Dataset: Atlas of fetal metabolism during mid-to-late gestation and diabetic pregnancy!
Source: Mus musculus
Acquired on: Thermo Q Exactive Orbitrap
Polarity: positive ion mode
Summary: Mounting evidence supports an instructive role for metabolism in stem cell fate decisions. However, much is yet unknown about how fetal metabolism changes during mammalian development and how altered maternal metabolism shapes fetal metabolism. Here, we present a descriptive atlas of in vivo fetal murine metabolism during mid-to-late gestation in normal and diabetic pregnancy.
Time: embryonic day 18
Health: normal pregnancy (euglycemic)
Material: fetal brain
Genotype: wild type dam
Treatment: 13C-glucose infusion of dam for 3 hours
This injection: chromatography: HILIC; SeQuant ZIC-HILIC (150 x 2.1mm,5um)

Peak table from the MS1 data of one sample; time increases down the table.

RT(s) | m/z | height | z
669 | 133.0811 | 3.6e4 | -
669 | 133.0575 | 3.5e4 | -
669 | 372.0343 | 3.2e4 | -
669 | 340.0623 | 1.5e4 | -
669 | 133.1177 | 1.3e4 | -
669 | 328.0568 | 1.1e4 | -
669 | 260.0102 | 9.3e3 | -
669 | 274.2733 | 6.3e3 | -
669 | 206.0551 | 6.2e3 | -
673 | 424.1011 | 3.0e4 | -
673 | 163.0326 | 1.3e4 | -
673 | 158.9219 | 9.7e3 | -
673 | 434.1396 | 9.5e3 | -
673 | 243.1575 | 6.3e3 | -
673 | 136.0757 | 5.6e3 | -
673 | 205.0041 | 5.6e3 | -
676 | 142.9480 | 7.0e4 | -
676 | 144.1018 | 3.2e4 | -
676 | 218.9839 | 2.2e4 | -
676 | 250.0374 | 1.5e4 | -
676 | 232.1648 | 8.3e3 | -
676 | 185.9902 | 7.3e3 | -
676 | 244.0330 | 5.1e3 | -
680 | 161.1499 | 2.4e4 | -
680 | 161.0733 | 2.0e4 | -
680 | 340.0187 | 1.6e4 | -
680 | 161.1040 | 1.5e4 | -
680 | 161.1339 | 1.1e4 | -
680 | 354.0352 | 7.0e3 | -
680 | 116.1072 | 6.3e3 | -
680 | 180.9038 | 6.3e3 | -
683 | 372.2154 | 5.1e4 | 1
683 | 183.1102 | 4.9e4 | -
683 | 162.1254 | 2.3e4 | -
683 | 384.9664 | 1.8e4 | -
683 | 188.1391 | 1.6e4 | -
683 | 205.0923 | 1.6e4 | -
683 | 201.9725 | 1.4e4 | -
683 | 205.1181 | 6.6e3 | -
683 | 171.0884 | 6.6e3 | -
683 | 403.9974 | 5.9e3 | -
683 | 188.0916 | 4.9e3 | -
687 | 358.0290 | 9.9e4 | 1
687 | 362.9843 | 6.6e4 | -
687 | 161.1519 | 1.8e4 | -
687 | 440.9617 | 8.3e3 | -
687 | 161.1196 | 7.3e3 | -
690 | 598.0666 | 8.1e4 | 1
690 | 603.0229 | 2.5e4 | -
690 | 405.0090 | 1.4e4 | -
690 | 165.0704 | 7.1e3 | -
690 | 202.1437 | 5.1e3 | -
690 | 104.0744 | 4.9e3 | -
690 | 242.9066 | 4.5e3 | -
694 | 177.1021 | 8.1e4 | 1
694 | 160.0756 | 6.6e4 | 1
694 | 137.9837 | 3.0e4 | -
694 | 422.0349 | 8.8e3 | -
694 | 212.0331 | 6.9e3 | -
694 | 274.9934 | 6.4e3 | -
694 | 200.2008 | 4.6e3 | -
698 | 523.9969 | 1.3e5 | 1
698 | 212.1744 | 5.6e4 | -
698 | 563.9762 | 2.5e4 | 1
698 | 160.1079 | 2.3e4 | -
698 | 562.9925 | 1.8e4 | -
698 | 586.9929 | 1.5e4 | -
698 | 581.0035 | 1.2e4 | -
698 | 203.1502 | 1.0e4 | -
698 | 346.9809 | 6.8e3 | -
698 | 583.9246 | 5.6e3 | -
701 | 212.0602 | 6.1e4 | -
701 | 545.9798 | 2.3e4 | -
701 | 275.0905 | 1.4e4 | -
701 | 202.9215 | 1.4e4 | -
701 | 223.9540 | 1.3e4 | -
701 | 585.9583 | 1.2e4 | -
701 | 239.9319 | 8.6e3 | -
701 | 290.0339 | 7.6e3 | -
701 | 561.9435 | 7.6e3 | -
701 | 545.9624 | 7.3e3 | -
701 | 567.9611 | 7.1e3 | -
701 | 304.9363 | 4.5e3 | -
705 | 128.9535 | 4.3e4 | -
705 | 164.9299 | 2.4e4 | -
705 | 120.9724 | 2.4e4 | -
705 | 144.9273 | 2.1e4 | -
705 | 217.9498 | 1.9e4 | -
705 | 203.9556 | 1.7e4 | -
705 | 186.9439 | 1.6e4 | -
705 | 274.0565 | 1.1e4 | -
705 | 197.0084 | 9.8e3 | -
705 | 261.1913 | 7.6e3 | -
705 | 136.9497 | 7.5e3 | -
705 | 375.9368 | 7.2e3 | -
705 | 179.0276 | 6.8e3 | -
705 | 118.0728 | 6.7e3 | -
705 | 319.1602 | 6.4e3 | -
705 | 177.9935 | 6.3e3 | -
705 | 250.9937 | 6.1e3 | -
705 | 322.9094 | 5.5e3 | -
705 | 166.9748 | 5.3e3 | -
708 | 193.0946 | 4.6e4 | -
708 | 122.0064 | 3.3e4 | -
708 | 261.1205 | 2.6e4 | -
708 | 209.0687 | 2.5e4 | -
708 | 162.9289 | 1.9e4 | -
708 | 220.9248 | 1.8e4 | -
708 | 256.0585 | 1.5e4 | -
708 | 203.0525 | 1.4e4 | -
708 | 168.9458 | 1.3e4 | -
708 | 242.9990 | 1.2e4 | -
708 | 180.0617 | 8.9e3 | -
708 | 202.0684 | 8.9e3 | -
708 | 277.0944 | 8.7e3 | -
708 | 96.9577 | 8.7e3 | -
708 | 219.9829 | 7.4e3 | -
708 | 274.1755 | 6.6e3 | -
708 | 391.9597 | 5.9e3 | -
708 | 251.9777 | 5.3e3 | -
712 | 212.1800 | 2.9e4 | -
712 | 291.0680 | 1.2e4 | -
712 | 487.2123 | 1.2e4 | -
712 | 157.0283 | 1.0e4 | -
712 | 297.9599 | 8.8e3 | -
712 | 273.9595 | 7.7e3 | -
712 | 405.1986 | 6.8e3 | -
715 | 325.1598 | 8.4e4 | 1
715 | 257.1529 | 7.5e4 | 1
715 | 251.1597 | 5.4e4 | 1
715 | 347.1415 | 2.0e4 | -
715 | 257.1796 | 1.2e4 | -
715 | 118.0524 | 7.8e3 | -
719 | 147.1315 | 1.3e5 | -
719 | 147.0949 | 1.0e5 | -
719 | 209.0745 | 7.3e4 | -
719 | 212.0635 | 5.3e4 | -
719 | 84.0810 | 4.3e4 | -
719 | 231.0689 | 3.6e4 | -
719 | 266.0783 | 3.5e4 | -
719 | 235.0800 | 2.9e4 | -
719 | 260.1713 | 2.5e4 | -
719 | 249.0668 | 2.4e4 | -
719 | 267.0586 | 2.2e4 | -
719 | 670.1023 | 2.0e4 | -
719 | 225.0519 | 2.0e4 | -
719 | 246.2219 | 1.5e4 | -
719 | 692.0721 | 1.2e4 | -
719 | 212.1216 | 1.1e4 | -
719 | 158.0963 | 9.2e3 | -
722 | 210.1084 | 6.9e4 | -
722 | 251.1347 | 6.9e4 | 1
722 | 255.0971 | 6.4e4 | -
722 | 146.1651 | 6.3e4 | -
722 | 147.1349 | 4.0e4 | -
722 | 123.5944 | 3.9e4 | -
722 | 363.0456 | 2.8e4 | -
722 | 247.1779 | 1.9e4 | -
722 | 285.0687 | 1.7e4 | -
722 | 345.0480 | 1.6e4 | -
722 | 377.1612 | 1.3e4 | -
722 | 173.1284 | 1.1e4 | -
722 | 311.0348 | 1.0e4 | -
722 | 169.0864 | 1.0e4 | -
722 | 268.1625 | 1.0e4 | -
722 | 251.0540 | 9.7e3 | -
722 | 385.0277 | 8.5e3 | -
722 | 211.0720 | 8.1e3 | -
725 | 185.0685 | 1.5e5 | -
725 | 315.1871 | 1.3e5 | 1
725 | 337.1815 | 1.2e5 | 1
725 | 147.0928 | 1.1e5 | -
725 | 359.1635 | 7.1e4 | -
725 | 331.1644 | 6.9e4 | -
725 | 267.1123 | 6.8e4 | -
725 | 226.0859 | 6.5e4 | -
725 | 337.1689 | 5.4e4 | -
725 | 413.1634 | 4.9e4 | -
725 | 147.1224 | 4.7e4 | -
725 | 267.0710 | 4.1e4 | -
725 | 461.2924 | 4.0e4 | -
725 | 289.0528 | 3.6e4 | -
725 | 207.0505 | 3.4e4 | -
725 | 229.1542 | 3.3e4 | -
725 | 483.2732 | 3.0e4 | -
725 | 204.1341 | 3.0e4 | -
725 | 353.1464 | 2.8e4 | -
725 | 402.1638 | 2.6e4 | -
725 | 399.1437 | 2.2e4 | -
725 | 112.0759 | 2.1e4 | -
725 | 225.0898 | 2.0e4 | -
725 | 423.1820 | 1.9e4 | -
725 | 435.1453 | 1.7e4 | -
725 | 380.1815 | 1.7e4 | -
725 | 173.1092 | 1.3e4 | -
725 | 413.1763 | 1.2e4 | -
725 | 74.0237 | 1.2e4 | -
725 | 369.0557 | 1.1e4 | -
725 | 487.1078 | 9.6e3 | -
725 | 253.1795 | 7.1e3 | -
729 | 191.1024 | 1.6e5 | -
729 | 84.0813 | 1.0e5 | -
729 | 129.1022 | 7.5e4 | -
729 | 477.2697 | 4.5e4 | -
729 | 317.2177 | 4.3e4 | -
729 | 340.1892 | 3.3e4 | -
729 | 207.0918 | 2.4e4 | -
729 | 435.1583 | 1.8e4 | -
729 | 151.0865 | 8.8e3 | -
729 | 186.1123 | 8.6e3 | -
732 | 147.0885 | 8.7e4 | -
732 | 147.1376 | 7.9e4 | -
732 | 147.1205 | 7.8e4 | -
732 | 174.1236 | 6.4e4 | -
732 | 212.1391 | 2.6e4 | -
732 | 130.1255 | 1.6e4 | -
732 | 171.1451 | 9.2e3 | -
732 | 447.3459 | 9.0e3 | -
732 | 146.1174 | 7.5e3 | -
735 | 490.1648 | 1.6e5 | 1
735 | 506.1279 | 4.0e4 | -
735 | 512.1467 | 4.0e4 | -
735 | 212.1361 | 3.2e4 | -
735 | 212.1084 | 3.0e4 | -
735 | 710.2201 | 2.6e4 | -
735 | 306.0814 | 2.5e4 | -
735 | 385.2436 | 2.4e4 | -
735 | 238.1796 | 1.0e4 | -
735 | 139.1116 | 9.8e3 | -
735 | 439.2098 | 9.3e3 | -
738 | 213.0939 | 6.3e4 | -
738 | 679.2691 | 3.3e4 | -
738 | 492.1394 | 3.0e4 | -
738 | 490.1500 | 2.9e4 | 1
738 | 546.1584 | 2.8e4 | -
738 | 321.9166 | 2.8e4 | -
738 | 322.1558 | 2.2e4 | -
738 | 262.0501 | 1.4e4 | -
738 | 415.2105 | 1.0e4 | -
738 | 270.1806 | 9.0e3 | -
738 | 258.1096 | 8.7e3 | -
738 | 112.0507 | 8.7e3 | -
741 | 681.1001 | 1.6e5 | 1
741 | 276.0708 | 1.6e5 | -
741 | 986.1951 | 1.5e5 | 1
741 | 353.1183 | 1.4e5 | -
741 | 367.1340 | 1.4e5 | 1
741 | 73.9025 | 1.1e5 | -
741 | 194.0445 | 1.1e5 | -
741 | 286.0552 | 1.1e5 | -
741 | 152.0471 | 8.3e4 | -
741 | 212.0548 | 7.5e4 | -
741 | 258.0604 | 6.8e4 | -
741 | 533.1637 | 6.7e4 | -
741 | 326.0896 | 4.7e4 | 1
741 | 643.1454 | 4.5e4 | -
741 | 571.1199 | 4.5e4 | -
741 | 130.0497 | 3.8e4 | -
741 | 73.3519 | 3.4e4 | -
741 | 811.2225 | 3.4e4 | -
741 | 80.5183 | 3.1e4 | -
741 | 147.1014 | 2.9e4 | -
741 | 813.2097 | 2.1e4 | -
741 | 382.1999 | 2.0e4 | -
741 | 535.1877 | 1.7e4 | -
741 | 827.1972 | 1.6e4 | -
741 | 166.0495 | 1.5e4 | -
741 | 629.1589 | 1.5e4 | -
741 | 73.9017 | 1.5e4 | -
741 | 84.0439 | 1.3e4 | -
741 | 689.0857 | 1.3e4 | -
741 | 463.0948 | 1.3e4 | -
741 | 154.0861 | 1.3e4 | -
741 | 262.1431 | 1.2e4 | -
741 | 220.1818 | 1.2e4 | -
741 | 256.1750 | 7.9e3 | -
744 | 212.0138 | 1.0e5 | 1
744 | 321.9254 | 9.0e4 | -
744 | 276.1953 | 8.8e4 | -
744 | 687.1105 | 7.5e4 | 1
744 | 397.1082 | 6.9e4 | -
744 | 212.1739 | 6.8e4 | -
744 | 401.0494 | 6.6e4 | 1
744 | 981.2407 | 6.0e4 | -
744 | 322.0139 | 4.6e4 | -
744 | 322.1342 | 3.4e4 | -
744 | 876.2146 | 3.4e4 | -
744 | 143.0814 | 2.6e4 | -
744 | 344.0364 | 2.4e4 | -
744 | 212.1164 | 2.3e4 | -
744 | 240.0499 | 2.3e4 | -
744 | 400.0533 | 2.2e4 | -
744 | 212.0781 | 2.2e4 | -
744 | 703.0776 | 2.1e4 | -
744 | 348.0718 | 1.8e4 | -
744 | 257.1685 | 1.7e4 | -
744 | 422.0353 | 1.3e4 | -
744 | 117.0660 | 1.3e4 | -
744 | 226.1072 | 1.1e4 | -
744 | 161.0919 | 9.2e3 | -
744 | 274.2734 | 8.9e3 | -
744 | 286.2006 | 6.7e3 | -
748 | 385.0720 | 1.1e5 | 1
748 | 175.1092 | 9.6e4 | -
748 | 496.1875 | 7.8e4 | 1
748 | 212.0605 | 5.7e4 | -
748 | 212.0746 | 2.7e4 | -
748 | 257.1492 | 2.3e4 | -
748 | 459.0482 | 1.6e4 | -
748 | 667.1050 | 1.6e4 | -
748 | 128.0706 | 1.5e4 | -
748 | 442.0219 | 1.4e4 | -
748 | 104.0725 | 1.2e4 | -
748 | 186.1236 | 1.0e4 | -
748 | 153.1273 | 8.0e3 | -
751 | 366.0399 | 1.4e5 | 1
751 | 212.1304 | 5.6e4 | -
751 | 407.0540 | 4.2e4 | -
751 | 423.0312 | 3.2e4 | -
751 | 621.4433 | 2.9e4 | -
751 | 141.1133 | 2.2e4 | -
751 | 124.0412 | 1.7e4 | -
751 | 160.1078 | 1.1e4 | -
751 | 235.1170 | 9.0e3 | -
751 | 201.1593 | 8.2e3 | -
754 | 518.1711 | 4.8e4 | -
754 | 382.0140 | 2.3e4 | -
754 | 253.0958 | 2.1e4 | -
754 | 464.0035 | 1.9e4 | -
754 | 429.0359 | 1.5e4 | -
754 | 464.0177 | 1.1e4 | -
754 | 210.0608 | 1.0e4 | -
754 | 87.0788 | 9.5e3 | -
754 | 198.1121 | 9.5e3 | -
754 | 266.0781 | 7.6e3 | -
758 | 175.1267 | 1.8e5 | -
758 | 158.0922 | 1.8e5 | 1
758 | 175.1418 | 1.8e5 | 1
758 | 175.0941 | 1.7e5 | 1
758 | 175.1253 | 1.5e5 | -
758 | 175.0545 | 1.1e5 | -
758 | 175.1291 | 1.0e5 | -
758 | 175.1498 | 9.4e4 | -
758 | 212.1266 | 6.6e4 | -
758 | 175.1034 | 6.6e4 | -
758 | 70.0651 | 4.8e4 | -
758 | 219.1083 | 4.8e4 | -
758 | 388.0217 | 3.1e4 | -
758 | 130.0975 | 2.8e4 | -
758 | 165.0673 | 2.1e4 | -
758 | 192.1672 | 1.2e4 | -
758 | 189.1135 | 1.1e4 | -
758 | 224.1280 | 1.1e4 | -
758 | 187.1076 | 8.2e3 | -
758 | 117.1388 | 6.8e3 | -
758 | 167.1468 | 6.5e3 | -
761 | 175.1125 | 1.9e5 | -
761 | 175.0971 | 8.7e4 | -
761 | 219.0825 | 8.6e4 | -
761 | 238.1144 | 5.5e4 | -
761 | 175.1067 | 4.8e4 | -
761 | 349.2297 | 2.7e4 | -
761 | 213.0744 | 2.4e4 | -
761 | 371.2116 | 1.7e4 | -
761 | 157.1079 | 1.5e4 | -
761 | 179.0903 | 1.1e4 | -
761 | 180.1016 | 1.0e4 | -
761 | 180.0863 | 9.4e3 | -
761 | 295.1184 | 9.0e3 | -
761 | 178.9860 | 6.2e3 | -
764 | 175.0861 | 6.5e4 | -
764 | 254.0919 | 2.9e4 | -
764 | 237.0806 | 2.9e4 | -
764 | 295.0771 | 1.9e4 | -
764 | 125.0379 | 1.7e4 | -
764 | 235.0562 | 1.3e4 | -
764 | 392.2866 | 1.2e4 | -
764 | 259.0749 | 1.2e4 | -
764 | 175.1604 | 1.1e4 | -
764 | 391.0517 | 1.1e4 | -
764 | 218.1862 | 9.3e3 | -
764 | 175.0801 | 8.8e3 | -
764 | 118.0526 | 7.9e3 | -
764 | 235.0978 | 7.7e3 | -
764 | 828.0876 | 7.6e3 | -
764 | 176.9613 | 7.4e3 | -
764 | 218.1384 | 7.1e3 | -
764 | 110.0716 | 5.5e3 | -
768 | 139.0178 | 1.3e5 | -
768 | 257.1524 | 2.4e4 | -
768 | 621.1929 | 1.2e4 | -
768 | 164.0083 | 1.0e4 | -
768 | 202.1069 | 7.1e3 | -
768 | 195.0649 | 6.8e3 | -
768 | 187.0962 | 5.5e3 | -
771 | 212.0104 | 5.1e4 | -
771 | 203.0064 | 2.7e4 | -
771 | 166.0643 | 2.5e4 | -
771 | 275.0904 | 2.4e4 | -
771 | 163.0327 | 2.1e4 | -
